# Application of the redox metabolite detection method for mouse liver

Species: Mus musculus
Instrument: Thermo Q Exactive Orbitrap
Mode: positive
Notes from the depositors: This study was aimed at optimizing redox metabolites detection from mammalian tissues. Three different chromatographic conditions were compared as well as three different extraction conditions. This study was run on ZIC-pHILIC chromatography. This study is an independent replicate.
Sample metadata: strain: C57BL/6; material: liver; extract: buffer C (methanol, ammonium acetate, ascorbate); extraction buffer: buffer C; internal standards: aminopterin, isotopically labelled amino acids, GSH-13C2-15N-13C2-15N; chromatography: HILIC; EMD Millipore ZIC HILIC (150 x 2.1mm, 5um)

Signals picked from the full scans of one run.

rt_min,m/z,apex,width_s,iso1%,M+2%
6.95,175.071,3.0e5,18,-,-
6.95,303.163,8.6e4,17,-,-
6.95,211.181,3.0e4,12,-,-
6.98,304.102,2.3e5,20,-,-
6.98,244.079,1.8e5,44,-,-
6.98,273.048,4.9e4,17,-,-
6.98,81.045,3.1e4,24,-,-
6.98,169.086,2.7e4,21,-,-
7.00,84.081,3.5e4,17,-,-
7.03,257.074,9.9e4,21,-,-
7.03,238.086,5.4e4,18,-,-
7.03,412.058,3.2e4,8,-,-
7.05,120.066,1.6e5,23,-,-
7.05,217.118,9.9e4,27,-,-
7.05,390.076,8.5e4,18,-,-
7.05,237.052,4.2e4,17,-,-
7.05,376.059,4.2e4,26,-,-
7.05,305.106,3.5e4,20,-,-
7.05,173.154,3.1e4,30,-,-
7.05,207.057,2.9e4,11,-,-
7.08,232.154,1.2e5,6,-,-
7.08,192.074,1.1e5,18,-,-
7.08,177.087,9.1e4,20,-,-
7.08,202.043,7.6e4,18,-,-
7.08,616.478,5.1e4,20,54,-
7.08,171.090,4.4e4,17,-,-
7.08,129.102,4.2e4,26,-,-
7.08,240.079,4.2e4,62,-,-
7.08,684.612,3.4e4,23,-,-
7.08,665.465,3.1e4,21,-,-
7.08,284.331,3.0e4,24,-,-
7.08,354.124,2.9e4,11,-,-
7.08,268.014,2.6e4,14,-,-
7.08,423.179,2.6e4,11,-,-
7.08,734.568,2.5e4,21,-,-
7.10,162.050,2.2e5,18,-,-
7.10,124.100,2.2e5,17,-,-
7.10,176.092,7.6e4,17,-,-
7.10,588.447,7.4e4,32,59,-
7.10,77.091,5.6e4,17,-,-
7.10,277.180,3.6e4,33,-,-
7.10,221.075,3.4e4,20,-,-
7.10,242.284,3.2e4,23,-,-
7.10,305.120,2.9e4,14,-,-
7.10,317.149,2.6e4,12,-,-
7.10,172.141,2.5e4,42,-,-
7.13,216.123,4.4e4,29,-,-
7.13,244.094,4.3e4,15,-,-
7.13,255.009,3.9e4,87,-,-
7.13,150.027,3.7e4,102,-,-
7.13,162.998,3.5e4,51,-,-
7.13,142.086,3.2e4,9,-,-
7.13,125.090,3.2e4,21,-,-
7.13,177.091,2.8e4,21,-,-
7.15,253.180,4.2e4,104,-,-
7.15,164.074,3.9e4,14,-,-
7.15,123.117,3.6e4,86,-,-
7.15,120.081,3.1e4,33,-,-
7.18,227.114,1.9e5,17,-,-
7.18,288.203,1.8e5,24,-,-
7.18,322.054,1.6e5,23,-,-
7.18,332.170,1.0e5,18,-,-
7.18,276.144,6.1e4,17,-,-
7.18,285.102,4.7e4,23,-,-
7.18,263.076,4.7e4,23,-,-
7.18,277.089,3.6e4,14,-,-
7.18,452.395,2.9e4,18,-,-
7.20,147.047,5.1e4,18,-,-
7.20,156.077,4.9e4,65,-,-
7.20,190.050,4.7e4,93,-,-
7.20,852.109,4.2e4,17,-,-
7.20,280.105,3.4e4,39,-,-
7.20,154.086,3.1e4,53,-,-
7.20,256.175,2.4e4,17,-,-
7.23,147.076,5.7e4,39,-,-
7.23,186.185,3.6e4,56,-,-
7.25,808.146,2.7e5,17,30,-
7.25,830.128,1.1e5,15,34,-
7.25,217.155,3.8e4,18,-,-
7.25,87.350,3.0e4,12,-,-
7.25,287.221,2.8e4,35,-,-
7.28,257.124,2.5e5,30,-,-
7.28,182.190,1.5e5,53,-,-
7.28,824.149,1.2e5,17,29,-
7.28,439.101,1.1e5,15,-,-
7.28,348.070,1.1e5,21,-,-
7.28,253.103,6.9e4,23,-,-
7.28,250.188,4.2e4,142,-,-
7.28,87.351,4.0e4,11,-,-
7.28,153.091,3.9e4,131,-,-
7.28,357.283,3.8e4,72,-,-
7.28,332.095,3.7e4,21,-,-
7.28,176.128,3.6e4,17,-,-
7.28,155.118,3.3e4,51,-,-
7.28,169.122,2.9e4,69,-,-
7.28,509.324,2.7e4,14,-,-
7.30,225.072,1.7e5,23,-,-
7.30,230.027,1.4e5,27,-,-
7.30,208.045,1.0e5,21,-,-
7.30,158.100,9.4e4,29,-,-
7.30,260.197,6.7e4,29,-,-
7.30,457.112,6.1e4,24,-,-
7.30,209.154,5.8e4,92,-,-
7.30,220.118,5.2e4,26,-,-
7.30,476.322,4.1e4,45,-,-
7.30,449.294,2.8e4,11,-,-
7.30,251.070,2.6e4,42,-,-
7.35,116.066,1.8e5,14,-,-
7.35,241.117,1.4e5,20,-,-
7.35,188.054,1.2e5,36,-,-
7.35,116.078,4.9e4,12,-,-
7.35,310.176,4.6e4,21,-,-
7.35,327.158,4.1e4,15,-,-
7.35,225.196,3.4e4,65,-,-
7.35,170.118,3.3e4,60,-,-
7.35,236.059,3.0e4,23,-,-
7.35,355.284,2.9e4,29,-,-
7.35,752.514,2.9e4,35,-,-
7.35,448.350,2.8e4,53,-,-
7.38,262.091,3.0e5,20,-,-
7.38,264.106,2.0e5,17,-,-
7.38,192.123,1.6e5,15,-,-
7.38,218.139,1.5e5,15,-,-
7.38,190.035,1.4e5,24,-,-
7.38,117.068,1.3e5,17,-,-
7.38,138.055,1.1e5,21,-,-
7.38,172.133,8.3e4,148,-,-
7.38,90.091,7.6e4,30,-,-
7.38,206.102,7.2e4,15,-,-
7.38,150.113,5.8e4,107,-,-
7.38,116.065,5.0e4,18,-,-
7.38,252.009,4.5e4,26,-,-
7.38,200.027,3.9e4,18,-,-
7.38,144.029,3.9e4,26,-,-
7.38,273.108,3.8e4,21,-,-
7.38,237.169,3.8e4,32,-,-
7.38,159.138,3.7e4,89,-,-
7.38,111.092,3.5e4,9,-,-
7.38,621.439,3.4e4,81,-,-
7.38,388.393,3.2e4,14,-,-
7.38,225.087,2.9e4,17,-,-
7.38,131.118,2.9e4,18,-,-
7.38,258.128,2.9e4,20,-,-
7.38,172.141,2.7e4,14,-,-
7.38,175.126,2.7e4,21,-,-
7.38,247.227,2.6e4,8,-,-
7.40,276.126,1.4e5,15,-,-
7.40,314.181,1.0e5,15,-,-
7.40,121.081,8.0e4,15,-,-
7.40,278.065,7.8e4,21,-,-
7.40,163.054,7.6e4,51,-,-
7.40,75.076,5.7e4,15,-,-
7.40,204.063,4.6e4,15,-,-
7.40,232.169,4.1e4,137,-,-
7.40,457.158,3.0e4,20,-,-
7.40,228.087,3.0e4,6,-,-
7.40,125.096,2.5e4,24,-,-
7.43,115.123,1.3e5,63,-,-
7.43,160.035,1.1e5,17,-,-
7.43,632.074,9.1e4,14,-,-
7.43,116.104,6.0e4,15,-,-
7.43,307.079,4.8e4,11,-,-
7.43,256.263,4.0e4,96,-,-
7.43,156.102,3.5e4,14,-,-
7.43,214.253,3.3e4,44,-,-
7.43,236.072,3.2e4,14,-,-
7.43,408.368,3.1e4,32,-,-
7.45,116.075,1.9e5,20,-,-
7.45,90.055,1.9e5,17,-,-
7.45,116.074,1.7e5,12,-,-
7.45,174.085,9.9e4,18,-,-
7.45,270.217,4.6e4,105,-,-
7.45,143.040,4.2e4,89,-,-
7.45,174.992,4.2e4,72,-,-
7.45,194.067,3.7e4,17,-,-
7.45,291.253,3.5e4,69,-,-
7.45,275.258,2.8e4,17,-,-
7.48,119.049,3.1e5,20,-,-
7.48,400.146,2.2e5,15,20,-
7.48,116.067,1.9e5,9,-,-
7.48,610.092,1.7e5,17,23,-
7.48,159.065,8.0e4,18,-,-
7.48,466.157,7.7e4,15,-,-
7.48,121.065,4.8e4,17,-,-
7.48,654.055,3.8e4,8,-,-
7.48,229.235,3.8e4,146,-,-
7.48,174.033,3.3e4,24,-,-
7.48,404.236,3.1e4,32,-,-
7.50,147.044,3.0e5,18,-,-
7.50,226.045,2.5e5,17,-,-
7.50,210.089,1.8e5,15,-,-
7.50,329.046,1.7e5,18,-,-
7.50,250.051,1.7e5,36,-,-
7.50,211.105,1.4e5,15,-,-
7.50,145.100,8.1e4,18,-,-
7.50,435.300,7.2e4,139,-,-
7.50,248.027,6.2e4,20,-,-
7.50,116.037,5.9e4,20,-,-
7.50,118.065,5.8e4,27,-,-
7.50,261.144,4.4e4,23,-,-
7.50,227.079,4.1e4,12,-,-
7.50,157.170,4.1e4,35,-,-
7.50,279.031,4.0e4,9,-,-
7.50,220.133,3.7e4,48,-,-
7.50,345.020,3.6e4,15,-,-
7.50,306.300,3.3e4,42,-,-
7.50,159.157,3.1e4,12,-,-
7.50,783.571,3.0e4,17,-,-
7.50,509.324,3.0e4,11,-,-
7.50,195.088,2.8e4,18,-,-
7.50,183.102,2.8e4,17,-,-
7.50,238.180,2.8e4,21,-,-
7.50,277.180,2.7e4,14,-,-
7.50,155.154,2.6e4,18,-,-
7.53,152.071,8.6e4,20,-,-
7.53,348.091,5.7e4,17,-,-
7.53,293.135,4.1e4,21,-,-
7.53,127.076,3.7e4,15,-,-
7.55,136.014,3.1e4,12,-,-
7.55,537.355,3.0e4,30,-,-
7.55,332.006,2.9e4,14,-,-
7.58,175.058,1.8e5,14,-,-
7.58,440.138,1.6e5,20,-,-
7.58,232.154,1.2e5,12,-,-
7.58,74.098,7.0e4,17,-,-
7.58,331.144,6.2e4,23,-,-
7.58,118.123,4.5e4,30,-,-
7.58,117.139,4.4e4,96,-,-
7.58,106.086,3.5e4,15,-,-
7.58,129.139,3.3e4,32,-,-
7.58,612.182,2.6e4,21,-,-
7.58,139.075,2.5e4,12,-,-
7.60,456.113,1.3e5,17,-,-
7.60,241.154,1.2e5,24,-,-
7.60,256.069,5.2e4,17,-,-
7.60,267.137,4.7e4,15,-,-
7.60,197.975,3.5e4,12,-,-
7.60,354.285,3.2e4,20,-,-
7.60,91.054,2.9e4,20,-,-
7.63,236.014,1.9e5,23,-,-
7.63,188.176,5.0e4,137,-,-
7.63,218.988,3.8e4,12,-,-
7.65,139.018,1.2e5,92,-,-
7.65,364.136,3.9e4,23,-,-
7.65,362.211,3.8e4,32,-,-
7.65,226.097,3.1e4,17,-,-
7.65,355.284,3.0e4,18,-,-
7.65,194.175,2.9e4,23,-,-
7.68,234.982,6.0e4,14,-,-
7.68,278.269,3.1e4,33,-,-
7.71,339.264,1.3e5,130,-,-
7.71,122.081,1.2e5,18,-,-
7.71,212.999,8.0e4,18,-,-
7.71,128.071,7.9e4,24,-,-
7.71,262.128,7.7e4,26,-,-
7.71,214.180,5.7e4,130,-,-
7.71,141.051,4.8e4,78,-,-
7.71,222.113,4.5e4,39,-,-
7.71,170.964,3.4e4,8,-,-
7.71,126.091,3.3e4,32,-,-
7.71,120.081,3.0e4,17,-,-
7.71,784.581,2.8e4,6,-,-
7.71,157.097,2.8e4,14,-,-
7.71,155.118,2.7e4,21,-,-
7.71,314.146,2.7e4,9,-,-
7.71,185.117,2.6e4,11,-,-
7.71,184.181,2.6e4,15,-,-
7.73,284.197,1.7e5,56,-,-
7.73,201.087,6.4e4,33,-,-
7.73,306.154,5.4e4,38,-,-
7.73,231.170,5.1e4,11,-,-
7.73,230.102,4.6e4,30,-,-
7.73,251.047,3.8e4,27,-,-
7.73,168.123,3.4e4,90,-,-
7.73,225.196,3.2e4,20,-,-
7.73,116.107,3.0e4,20,-,-
7.73,247.227,2.7e4,20,-,-
7.73,74.079,2.5e4,12,-,-
7.76,229.154,1.8e5,18,-,-
7.76,198.113,3.0e4,20,-,-
7.76,759.221,2.9e4,11,-,-
7.76,242.115,2.9e4,11,-,-
7.76,186.076,2.8e4,14,-,-
7.76,298.096,2.5e4,15,-,-
7.78,144.066,2.3e5,21,-,-
7.78,366.133,1.3e5,15,-,-
7.78,224.977,5.0e4,23,-,-
7.78,266.961,4.6e4,17,-,-
7.81,270.958,8.6e4,18,-,-
7.81,399.013,7.7e4,18,-,-
7.81,395.017,7.5e4,17,-,-
7.81,237.108,5.8e4,59,-,-
7.81,405.026,3.7e4,17,-,-
7.81,248.976,3.5e4,14,-,-
7.81,154.086,2.8e4,17,-,-
7.83,332.145,2.9e5,15,15,-
7.83,419.160,2.4e5,29,-,-
7.83,354.127,1.4e5,15,-,-
7.83,190.144,1.1e5,17,-,-
7.83,207.098,6.6e4,18,-,-
7.83,146.092,5.8e4,23,-,-
7.83,123.080,3.4e4,23,-,-
7.86,377.203,1.5e5,12,-,-
7.86,377.031,1.3e5,15,-,-
7.86,260.074,7.8e4,29,-,-
7.86,350.101,6.9e4,12,-,-
7.86,220.081,5.9e4,17,-,-
7.86,169.036,4.5e4,11,-,-
7.86,426.210,3.7e4,20,-,-
7.86,191.066,3.0e4,13,-,-
7.86,102.055,2.6e4,17,-,-
7.88,371.113,2.9e5,17,18,-
7.88,304.139,1.4e5,18,-,-
7.88,248.124,9.8e4,17,-,-
7.88,403.010,6.7e4,18,-,-
7.88,260.197,6.1e4,21,-,-
7.88,174.992,4.3e4,27,-,-
7.88,262.110,4.1e4,7,-,-
7.88,272.955,4.0e4,9,-,-
7.88,180.102,2.8e4,26,-,-
7.91,244.129,1.6e5,18,-,-
7.91,249.108,5.3e4,15,-,-
7.91,155.107,5.1e4,152,-,-
7.91,284.135,4.8e4,24,-,-
7.91,232.118,4.2e4,32,-,-
7.91,213.123,4.2e4,101,-,-
7.91,130.123,3.9e4,21,-,-
7.91,556.441,3.6e4,38,-,-
7.91,106.086,2.9e4,21,-,-
7.93,136.062,2.7e5,12,-,-
7.93,832.114,2.4e5,13,-,-
7.93,173.092,1.5e5,20,-,-
7.93,277.199,1.3e5,154,-,-
7.93,288.144,1.3e5,24,-,-
7.93,420.161,7.9e4,27,-,-
7.93,80.948,7.7e4,30,-,-
7.93,239.102,7.2e4,111,-,-
7.93,329.077,5.0e4,12,-,-
7.93,357.283,4.6e4,57,-,-
7.93,208.133,4.5e4,9,-,-
7.93,408.368,4.4e4,20,-,-
7.93,203.066,4.3e4,13,-,-
7.93,535.265,4.0e4,23,-,-
7.93,577.413,3.9e4,48,-,-
7.93,477.397,3.8e4,24,-,-
7.93,448.349,3.8e4,32,-,-
7.93,172.141,3.8e4,23,-,-
7.93,423.011,3.6e4,20,-,-
7.93,280.104,3.6e4,45,-,-
7.93,115.075,3.5e4,24,-,-
7.93,244.118,3.1e4,10,-,-
7.93,161.888,3.0e4,13,-,-
7.96,332.170,2.7e5,16,20,-
7.96,854.094,1.2e5,12,-,-
7.96,119.085,1.2e5,74,-,-
7.96,236.222,7.1e4,167,-,-
7.96,103.039,5.5e4,15,-,-
7.96,362.137,5.1e4,14,-,-
7.96,546.464,4.0e4,57,-,-
7.96,169.134,4.0e4,131,-,-
7.96,160.187,3.9e4,12,-,-
7.96,308.279,3.8e4,44,-,-
7.96,139.112,3.8e4,102,-,-
7.96,118.068,3.7e4,50,-,-
7.96,90.013,3.6e4,10,-,-
7.96,82.945,3.4e4,24,-,-
7.96,109.101,3.0e4,39,-,-
7.98,160.128,1.4e5,14,-,-
7.98,160.126,1.4e5,14,-,-
7.98,352.153,1.1e5,13,-,-
7.98,102.091,1.1e5,20,-,-
7.98,376.196,1.0e5,13,-,-
7.98,385.103,8.6e4,14,-,-
7.98,289.139,8.1e4,14,-,-
7.98,161.130,6.9e4,18,-,-
7.98,101.060,6.5e4,29,-,-
7.98,122.027,6.4e4,21,-,-
7.98,848.079,5.3e4,10,-,-
7.98,90.014,4.8e4,10,-,-
7.98,123.117,3.5e4,41,-,-
7.98,125.096,3.4e4,30,-,-
7.98,432.238,3.4e4,13,-,-
7.98,169.086,3.2e4,21,-,-
7.98,354.285,3.2e4,11,-,-
8.01,320.170,2.4e5,15,-,-
8.01,162.059,1.8e5,12,-,-
8.01,162.169,1.6e5,18,-,-
8.01,596.217,1.4e5,15,26,-
8.01,429.092,1.2e5,17,-,-
8.01,211.019,8.9e4,18,-,-
8.01,162.092,7.7e4,9,-,-
8.01,833.116,6.7e4,12,-,-
8.01,166.053,6.4e4,17,-,-
8.01,464.144,5.1e4,12,-,-
8.01,85.028,3.7e4,15,-,-
8.01,82.014,2.6e4,13,-,-
8.03,190.118,1.3e5,18,-,-
8.03,423.085,9.4e4,15,-,-
8.03,405.570,9.3e4,15,-,-
8.03,246.145,7.5e4,17,-,-
